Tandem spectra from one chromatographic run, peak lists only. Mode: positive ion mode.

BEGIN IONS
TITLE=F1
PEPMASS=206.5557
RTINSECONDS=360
105.034 100
197.011 70
179.001 43
160.990 27
95.048 16
150.984 12
77.038 11
106.040 8
168.993 6
198.016 5
117.004 4
END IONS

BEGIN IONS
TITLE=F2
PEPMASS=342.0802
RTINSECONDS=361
105.033 100
149.059 63
283.025 22
238.999 20
150.983 18
163.075 17
212.983 14
195.010 13
230.995 8
168.994 8
106.036 6
95.049 6
176.999 5
194.973 5
150.063 4
265.013 4
257.009 4
220.987 3
END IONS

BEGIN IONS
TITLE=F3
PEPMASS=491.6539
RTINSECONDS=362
334.095 100
149.059 66
105.033 41
475.104 30
335.097 13
371.078 13
215.021 11
389.088 10
285.063 9
476.107 8
197.011 7
150.062 7
267.052 7
179.000 4
106.036 4
345.063 4
END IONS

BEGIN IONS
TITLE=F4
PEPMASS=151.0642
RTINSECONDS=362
105.035 100
95.049 32
77.039 24
149.059 17
106.038 15
96.052 4
END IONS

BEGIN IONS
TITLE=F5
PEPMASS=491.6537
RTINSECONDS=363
334.095 100
149.059 71
105.033 47
475.104 31
215.021 14
335.098 13
371.079 13
285.063 10
389.089 10
476.108 9
267.052 8
197.011 8
150.062 8
179.000 5
106.037 4
345.062 4
273.075 3
END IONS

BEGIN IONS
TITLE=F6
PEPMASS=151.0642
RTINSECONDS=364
105.035 100
95.049 35
77.039 25
149.059 18
106.037 16
96.053 4
END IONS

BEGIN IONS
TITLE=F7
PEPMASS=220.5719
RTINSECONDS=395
215.022 100
105.033 69
197.012 59
179.001 39
95.049 18
160.990 14
150.983 14
216.026 10
77.039 8
198.016 8
117.002 6
106.035 6
168.995 6
201.004 5
END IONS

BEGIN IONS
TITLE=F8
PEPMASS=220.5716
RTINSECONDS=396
215.020 100
105.034 81
197.011 65
179.003 38
150.983 21
160.992 17
198.015 12
95.050 11
77.040 11
216.023 8
106.040 7
199.045 6
117.002 4
179.105 4
END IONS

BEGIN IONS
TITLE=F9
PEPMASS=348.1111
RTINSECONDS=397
105.033 100
215.021 42
197.011 26
149.060 23
163.073 18
179.000 11
160.989 10
198.016 6
164.079 5
106.035 5
345.062 4
END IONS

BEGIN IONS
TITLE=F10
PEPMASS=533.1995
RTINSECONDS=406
163.075 100
105.033 88
362.126 75
503.136 74
399.110 52
521.146 30
301.108 26
504.140 26
215.022 16
381.100 13
400.114 12
164.078 11
522.148 9
363.129 9
197.011 8
106.036 7
505.142 5
179.000 4
END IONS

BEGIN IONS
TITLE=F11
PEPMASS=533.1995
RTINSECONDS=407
163.075 100
105.033 89
503.136 68
362.126 64
399.109 48
301.108 25
504.139 22
521.145 22
215.021 14
381.099 12
164.078 12
400.112 12
197.011 9
363.129 8
149.059 8
522.150 7
106.037 7
179.000 6
END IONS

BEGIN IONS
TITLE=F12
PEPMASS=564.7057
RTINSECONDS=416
133.091 100
89.064 59
247.215 54
177.119 46
451.246 46
121.069 43
407.219 38
495.276 31
291.243 28
144.083 28
561.419 28
165.097 21
147.085 18
188.110 17
85.104 16
102.072 16
166.097 16
562.425 15
END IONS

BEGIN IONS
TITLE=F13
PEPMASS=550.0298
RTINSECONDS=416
133.091 100
89.064 71
121.069 56
247.215 55
451.249 55
407.222 48
177.119 44
495.273 39
147.085 28
291.243 28
144.082 27
337.118 27
165.098 20
363.192 19
277.105 19
251.089 18
149.102 16
166.097 16
END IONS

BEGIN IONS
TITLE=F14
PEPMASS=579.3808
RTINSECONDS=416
133.091 100
247.215 64
177.119 61
89.063 56
451.247 43
407.220 42
121.070 41
144.082 36
495.276 33
166.098 29
291.243 29
147.086 24
363.191 21
124.087 21
188.110 20
102.073 18
165.096 18
221.146 16
END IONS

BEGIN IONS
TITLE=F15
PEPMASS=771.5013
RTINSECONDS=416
771.494 100
133.091 16
247.215 11
291.243 9
177.119 9
768.992 9
768.484 9
89.063 8
144.083 7
166.098 5
769.502 5
451.248 5
407.220 4
188.112 4
121.069 3
495.276 3
221.147 3
165.097 3
END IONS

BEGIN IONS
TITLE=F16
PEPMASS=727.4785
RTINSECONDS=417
727.471 100
133.092 14
247.217 9
724.462 9
724.968 8
177.120 8
89.064 8
291.245 7
725.470 4
144.084 4
451.251 4
121.070 3
407.224 3
166.098 3
165.098 3
495.279 3
147.087 3
124.086 3
END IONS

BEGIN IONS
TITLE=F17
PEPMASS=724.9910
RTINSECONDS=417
133.092 100
247.217 70
177.120 52
291.244 52
89.064 51
166.098 29
144.084 27
121.070 26
451.250 24
407.223 20
165.098 19
221.148 17
495.280 16
188.112 14
102.072 14
87.048 12
147.087 12
124.087 12
END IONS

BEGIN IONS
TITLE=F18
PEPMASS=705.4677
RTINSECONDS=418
133.092 100
702.448 88
247.217 72
702.950 61
177.121 53
89.064 53
291.245 48
144.084 33
703.453 32
166.099 27
451.252 27
121.070 26
407.222 25
495.280 23
165.099 21
365.153 20
147.087 18
124.086 18
END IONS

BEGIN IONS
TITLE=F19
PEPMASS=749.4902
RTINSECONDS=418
749.486 100
133.092 15
247.217 11
177.120 9
746.477 8
746.982 8
89.064 8
291.245 7
144.083 6
166.098 5
451.250 4
747.488 4
407.221 4
495.282 3
121.071 3
165.098 3
147.088 3
188.112 2
END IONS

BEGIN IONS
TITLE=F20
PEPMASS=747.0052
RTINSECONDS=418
133.092 100
247.217 65
177.120 54
291.244 53
89.064 49
144.084 36
451.251 25
166.097 23
407.221 22
121.071 22
495.283 18
221.148 17
165.098 16
248.220 13
155.107 13
147.087 13
210.127 13
188.113 13
END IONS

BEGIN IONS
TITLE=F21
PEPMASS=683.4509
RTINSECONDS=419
683.445 100
133.092 11
680.435 11
680.937 8
247.218 7
89.065 7
177.121 6
291.247 5
681.440 4
121.071 4
144.085 4
451.253 3
407.225 3
166.099 3
165.099 2
102.073 2
495.281 2
147.087 2
END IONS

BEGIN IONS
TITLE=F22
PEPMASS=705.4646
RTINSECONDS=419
705.459 100
133.092 12
702.451 10
702.952 8
247.218 8
89.065 7
177.121 6
291.246 6
144.084 4
703.455 4
166.098 4
121.071 3
407.225 3
451.253 3
365.154 3
495.282 3
165.099 2
188.112 2
END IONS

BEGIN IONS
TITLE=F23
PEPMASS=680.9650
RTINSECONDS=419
133.092 100
247.217 82
365.154 81
89.065 58
291.247 53
177.121 50
337.121 41
121.071 32
144.084 31
166.099 30
451.252 28
407.223 24
495.280 20
165.099 19
221.150 17
366.158 16
147.088 15
188.113 14
END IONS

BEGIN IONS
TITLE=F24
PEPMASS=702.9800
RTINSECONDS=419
133.092 100
247.218 59
291.245 56
177.121 51
89.065 51
144.084 34
121.071 27
451.252 24
165.099 23
407.224 21
166.099 20
188.113 18
221.150 18
495.281 17
147.088 16
365.155 13
124.087 12
210.128 12
END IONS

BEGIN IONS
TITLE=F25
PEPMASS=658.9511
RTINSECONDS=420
133.092 100
247.217 69
89.065 56
291.246 47
177.121 47
144.084 34
121.071 32
166.099 25
451.252 24
407.224 23
495.279 19
165.099 16
221.149 16
147.088 15
188.113 12
124.088 11
248.223 10
155.107 10
END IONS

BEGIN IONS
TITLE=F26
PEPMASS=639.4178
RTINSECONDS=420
639.414 100
636.405 13
636.908 9
133.092 9
247.217 7
89.064 7
177.120 5
637.408 5
121.070 5
291.245 3
144.084 3
451.249 3
407.222 3
166.098 2
495.279 2
147.087 2
165.098 2
124.087 2
END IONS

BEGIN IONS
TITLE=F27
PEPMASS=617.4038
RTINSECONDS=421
617.399 100
614.390 14
614.892 10
133.092 9
247.217 7
89.064 6
615.393 5
121.070 4
177.120 4
291.246 4
451.253 3
407.223 3
144.083 3
166.098 2
147.088 2
495.280 2
540.031 2
165.099 2
END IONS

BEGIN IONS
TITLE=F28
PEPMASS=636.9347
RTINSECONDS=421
133.092 100
247.217 75
177.120 52
291.245 52
89.064 52
121.070 40
144.083 28
451.251 28
407.223 24
166.099 23
495.276 20
147.088 17
188.112 16
165.097 16
102.073 15
85.105 12
221.148 12
363.195 11
END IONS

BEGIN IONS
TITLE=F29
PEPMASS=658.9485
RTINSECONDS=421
133.092 100
247.218 77
89.065 67
291.244 55
177.120 49
144.084 34
166.098 34
451.250 32
121.070 28
407.225 26
165.098 24
147.087 20
188.112 20
495.278 20
221.149 16
102.073 15
124.085 15
292.250 14
END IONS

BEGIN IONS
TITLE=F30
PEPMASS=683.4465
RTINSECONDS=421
683.443 100
133.092 10
680.434 10
680.934 8
247.217 7
89.064 6
177.120 6
366.156 6
291.246 5
365.151 5
681.438 3
451.251 3
144.083 3
407.222 3
121.070 3
166.099 3
337.118 3
165.098 3
END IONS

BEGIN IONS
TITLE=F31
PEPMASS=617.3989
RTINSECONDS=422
617.397 100
614.389 14
133.091 9
614.890 8
247.215 6
89.064 6
177.119 5
615.391 4
121.069 4
540.030 4
291.244 3
144.083 3
166.098 3
451.249 3
407.224 3
495.279 2
147.087 2
124.086 2
END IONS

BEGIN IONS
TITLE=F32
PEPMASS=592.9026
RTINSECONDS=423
133.091 100
247.216 67
89.064 65
177.119 45
121.070 37
291.244 31
451.249 31
144.083 28
166.097 25
147.087 23
407.223 21
165.096 18
149.101 18
495.276 16
85.106 16
221.148 14
87.048 12
124.086 11
END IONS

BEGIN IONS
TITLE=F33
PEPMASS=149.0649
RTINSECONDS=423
105.038 100
95.053 26
149.065 11
77.042 10
106.040 7
END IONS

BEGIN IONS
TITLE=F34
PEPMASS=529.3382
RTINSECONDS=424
529.338 100
526.330 19
526.828 15
133.091 10
89.063 9
121.070 8
527.332 8
247.214 7
177.119 4
451.249 4
144.082 3
221.146 3
407.214 3
291.244 2
149.102 2
525.305 2
526.998 2
495.275 2
END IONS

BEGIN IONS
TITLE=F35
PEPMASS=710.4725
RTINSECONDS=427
710.470 100
133.090 12
89.063 8
177.118 7
365.148 7
707.460 6
144.082 4
707.961 4
333.201 4
708.472 3
707.519 3
289.174 2
166.096 2
188.111 2
377.227 2
221.146 2
175.101 2
366.152 1
END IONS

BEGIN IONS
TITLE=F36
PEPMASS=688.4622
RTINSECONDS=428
688.455 100
133.091 10
89.064 8
685.451 7
177.118 6
144.082 4
685.950 4
166.097 3
333.201 3
686.455 2
221.147 2
377.229 2
289.171 2
188.110 2
210.123 1
102.072 1
87.047 1
131.075 1
END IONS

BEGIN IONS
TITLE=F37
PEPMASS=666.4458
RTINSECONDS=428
666.444 100
133.091 10
663.436 8
89.064 7
177.119 5
663.937 5
144.083 4
663.490 3
166.096 3
664.439 3
333.201 3
377.229 2
221.144 2
289.173 2
188.110 1
124.086 1
102.072 1
375.211 1
END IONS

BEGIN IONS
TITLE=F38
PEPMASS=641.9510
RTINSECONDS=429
639.430 100
133.091 58
640.434 39
89.064 31
177.119 31
144.083 18
333.199 15
639.910 14
166.096 13
221.146 10
377.229 9
289.174 9
124.085 9
188.109 9
357.246 7
102.072 6
375.257 6
210.125 5
END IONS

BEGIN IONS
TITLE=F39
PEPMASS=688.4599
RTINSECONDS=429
688.458 100
133.090 13
89.063 8
685.451 8
177.118 4
685.949 4
166.096 4
144.082 4
686.457 3
333.202 2
653.360 2
261.233 2
289.174 2
622.416 2
221.146 2
188.110 2
85.106 2
377.230 2
END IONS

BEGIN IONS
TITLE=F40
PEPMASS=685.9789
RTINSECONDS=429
683.456 100
684.461 42
133.091 39
89.063 27
177.118 23
683.937 20
144.084 12
166.096 10
333.199 9
188.111 7
117.095 6
261.231 6
85.104 6
653.360 6
305.258 5
289.171 5
221.146 5
357.242 5
END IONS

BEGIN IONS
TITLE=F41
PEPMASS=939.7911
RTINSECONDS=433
639.512 100
640.515 42
357.244 24
375.255 16
641.518 9
339.233 5
358.247 5
376.261 3
END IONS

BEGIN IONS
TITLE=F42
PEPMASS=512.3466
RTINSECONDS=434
512.345 100
509.838 17
509.337 14
133.090 13
89.063 11
177.118 7
510.339 6
333.198 4
149.065 3
166.096 3
419.237 3
289.173 2
377.226 2
85.104 2
144.085 2
102.072 2
121.071 2
134.094 2
END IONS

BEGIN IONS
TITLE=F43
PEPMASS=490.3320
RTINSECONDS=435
487.378 100
490.331 69
488.383 41
487.328 18
487.822 15
133.090 10
89.064 8
488.325 6
177.121 5
144.082 4
END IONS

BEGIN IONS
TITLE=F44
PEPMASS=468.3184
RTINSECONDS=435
468.316 100
465.306 28
133.090 27
465.807 24
89.064 17
177.118 13
357.246 9
339.242 7
466.293 7
443.290 6
377.228 6
251.088 5
285.079 5
277.109 5
207.063 4
196.090 4
134.094 4
283.184 4
END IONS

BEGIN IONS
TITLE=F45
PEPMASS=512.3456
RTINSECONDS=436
512.344 100
89.063 25
509.339 23
133.091 18
509.835 14
177.120 10
357.243 9
144.082 6
251.087 5
327.214 5
149.066 5
339.234 5
509.984 5
166.096 4
510.324 4
277.107 4
509.259 3
419.237 3
END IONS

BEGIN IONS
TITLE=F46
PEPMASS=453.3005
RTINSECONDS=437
453.307 100
450.298 47
450.799 32
89.066 13
133.086 12
223.063 10
149.064 10
251.060 9
409.063 8
289.169 8
419.234 6
278.109 6
151.079 6
85.106 6
197.020 6
451.290 6
END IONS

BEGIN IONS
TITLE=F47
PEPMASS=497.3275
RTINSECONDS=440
497.327 100
494.319 26
494.821 25
133.089 15
177.114 7
89.061 6
495.315 5
333.197 4
251.089 3
285.067 3
144.077 3
337.117 3
419.237 3
215.023 3
71.090 3
105.035 3
233.072 3
289.165 3
END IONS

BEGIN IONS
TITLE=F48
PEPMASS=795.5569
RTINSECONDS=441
795.556 100
133.088 2
793.474 1
177.116 1
89.063 1
90.064 1
479.256 1
END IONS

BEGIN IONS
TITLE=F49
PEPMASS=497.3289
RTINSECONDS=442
497.328 100
494.318 20
494.821 15
89.062 12
355.223 7
177.117 4
373.230 3
333.193 3
144.076 3
493.122 3
495.322 3
277.100 3
87.047 2
85.102 2
133.088 2
END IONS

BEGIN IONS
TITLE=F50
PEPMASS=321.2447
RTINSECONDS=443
321.246 100
318.712 15
81.073 12
251.088 8
215.027 8
163.027 6
189.082 5
263.159 5
END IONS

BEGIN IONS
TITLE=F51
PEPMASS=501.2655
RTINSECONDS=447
501.268 100
445.207 23
215.047 22
498.329 13
371.128 11
427.187 9
401.212 9
497.829 6
389.135 6
399.200 5
499.373 5
498.831 4
158.983 4
446.204 4
499.334 4
499.291 4
343.133 4
271.076 4
END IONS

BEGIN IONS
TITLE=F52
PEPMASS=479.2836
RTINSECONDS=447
219.008 100
137.001 64
133.087 23
191.012 21
477.327 14
237.020 12
89.061 11
220.010 11
476.318 11
275.073 10
200.997 10
293.081 10
349.142 9
177.114 9
147.021 8
407.057 7
283.179 6
173.003 6
END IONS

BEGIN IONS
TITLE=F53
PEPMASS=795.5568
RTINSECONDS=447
795.557 100
501.277 1
133.089 1
479.270 1
792.593 1
663.476 1
337.110 1
END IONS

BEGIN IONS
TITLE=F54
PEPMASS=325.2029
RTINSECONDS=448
325.202 100
269.140 13
215.022 8
197.016 6
105.034 5
149.058 4
233.073 3
251.083 2
END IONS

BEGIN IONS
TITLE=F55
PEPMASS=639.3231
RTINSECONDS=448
325.203 100
337.109 80
326.206 18
338.114 17
133.087 7
89.061 3
636.431 3
END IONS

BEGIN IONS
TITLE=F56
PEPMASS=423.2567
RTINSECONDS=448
180.992 100
152.997 38
162.981 28
199.003 17
134.986 8
237.056 5
181.995 4
END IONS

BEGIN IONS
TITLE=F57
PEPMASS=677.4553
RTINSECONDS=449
677.455 100
365.140 56
337.109 29
366.145 10
338.113 6
619.447 2
367.145 2
END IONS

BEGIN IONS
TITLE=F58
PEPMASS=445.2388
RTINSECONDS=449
445.239 100
443.341 79
389.176 47
315.101 32
179.070 32
259.038 28
333.112 22
343.170 9
177.031 8
390.180 8
287.106 8
371.165 7
277.047 4
316.103 4
231.043 3
289.121 3
180.074 3
159.020 3
END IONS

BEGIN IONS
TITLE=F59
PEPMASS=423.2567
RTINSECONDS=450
180.992 100
152.997 46
162.981 33
199.003 17
134.986 9
237.056 5
181.995 4
END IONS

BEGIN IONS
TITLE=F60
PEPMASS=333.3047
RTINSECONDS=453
149.062 100
105.035 31
150.066 16
197.016 8
215.025 8
95.050 3
END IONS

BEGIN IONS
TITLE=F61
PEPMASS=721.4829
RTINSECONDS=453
721.481 100
337.107 1
663.486 1
719.450 1
103.040 1
END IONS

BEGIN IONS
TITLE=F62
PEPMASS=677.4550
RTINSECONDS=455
677.456 100
365.140 74
337.108 40
366.142 12
338.113 6
619.448 2
END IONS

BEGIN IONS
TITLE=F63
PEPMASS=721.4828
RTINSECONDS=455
721.482 100
663.467 2
337.108 1
719.491 1
133.086 1
664.482 1
103.042 1
365.135 1
END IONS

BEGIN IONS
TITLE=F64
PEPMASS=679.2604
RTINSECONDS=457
365.141 100
337.110 54
677.458 43
366.144 25
338.113 9
367.145 4
END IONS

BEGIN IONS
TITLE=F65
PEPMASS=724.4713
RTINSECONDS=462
724.468 100
721.509 22
722.516 10
133.088 9
89.062 7
144.078 7
177.113 6
166.093 5
333.192 4
721.981 3
377.216 2
188.107 2
221.141 2
210.116 1
334.195 1
276.161 1
289.164 1
421.255 1
END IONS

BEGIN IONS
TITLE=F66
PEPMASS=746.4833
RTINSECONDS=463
746.484 100
133.087 10
743.466 7
177.111 6
144.079 6
89.060 5
333.192 4
743.984 4
377.215 4
166.091 3
744.472 3
232.132 3
429.267 3
188.104 3
337.105 2
210.120 2
117.090 2
427.304 2
END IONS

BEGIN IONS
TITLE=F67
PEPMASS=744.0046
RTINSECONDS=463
133.088 100
144.081 41
177.114 39
166.092 31
89.060 31
377.218 29
429.261 25
333.190 23
744.010 23
221.137 21
117.092 17
155.101 17
232.131 14
85.104 12
741.472 12
197.231 12
73.063 11
END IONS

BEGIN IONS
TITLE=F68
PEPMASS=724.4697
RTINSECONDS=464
724.468 100
721.519 25
177.113 8
133.088 8
722.509 7
89.061 5
144.078 5
166.093 5
377.219 5
289.169 3
721.963 3
124.082 2
149.059 2
285.282 2
337.102 2
688.940 2
333.192 2
658.419 2
END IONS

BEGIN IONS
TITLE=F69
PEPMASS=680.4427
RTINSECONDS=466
365.140 100
680.442 61
337.109 45
366.143 20
338.111 9
677.490 8
89.061 4
678.491 4
133.087 4
367.146 3
END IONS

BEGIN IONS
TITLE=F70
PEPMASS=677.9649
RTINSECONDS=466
365.139 100
337.108 47
366.143 19
338.112 9
133.088 6
177.113 3
89.060 3
END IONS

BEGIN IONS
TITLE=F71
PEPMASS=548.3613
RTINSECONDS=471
548.360 100
545.410 21
337.109 15
545.352 8
133.087 7
546.410 6
545.851 4
177.114 4
89.062 4
338.113 3
546.355 2
166.093 2
333.193 2
233.079 2
377.220 2
144.079 2
546.497 2
421.245 1
END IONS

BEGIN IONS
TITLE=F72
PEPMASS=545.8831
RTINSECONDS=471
337.107 100
133.087 65
177.114 44
144.077 32
89.060 30
338.114 19
333.196 16
233.083 15
221.141 14
377.212 14
166.092 11
421.252 11
289.166 11
188.108 9
117.092 8
178.119 7
251.082 7
523.351 6
END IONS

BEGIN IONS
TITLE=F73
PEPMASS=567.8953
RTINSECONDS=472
133.088 100
89.061 73
144.078 52
177.112 45
166.091 33
337.104 32
419.236 25
188.104 25
221.144 23
421.242 23
117.094 20
377.221 20
407.062 19
END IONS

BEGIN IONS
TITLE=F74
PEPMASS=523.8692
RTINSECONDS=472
133.086 100
89.062 77
177.114 76
188.106 37
333.187 34
337.108 31
85.103 25
144.078 25
377.213 22
210.116 18
289.165 17
END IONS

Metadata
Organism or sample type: Homo sapiens
MS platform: maXis
Preparation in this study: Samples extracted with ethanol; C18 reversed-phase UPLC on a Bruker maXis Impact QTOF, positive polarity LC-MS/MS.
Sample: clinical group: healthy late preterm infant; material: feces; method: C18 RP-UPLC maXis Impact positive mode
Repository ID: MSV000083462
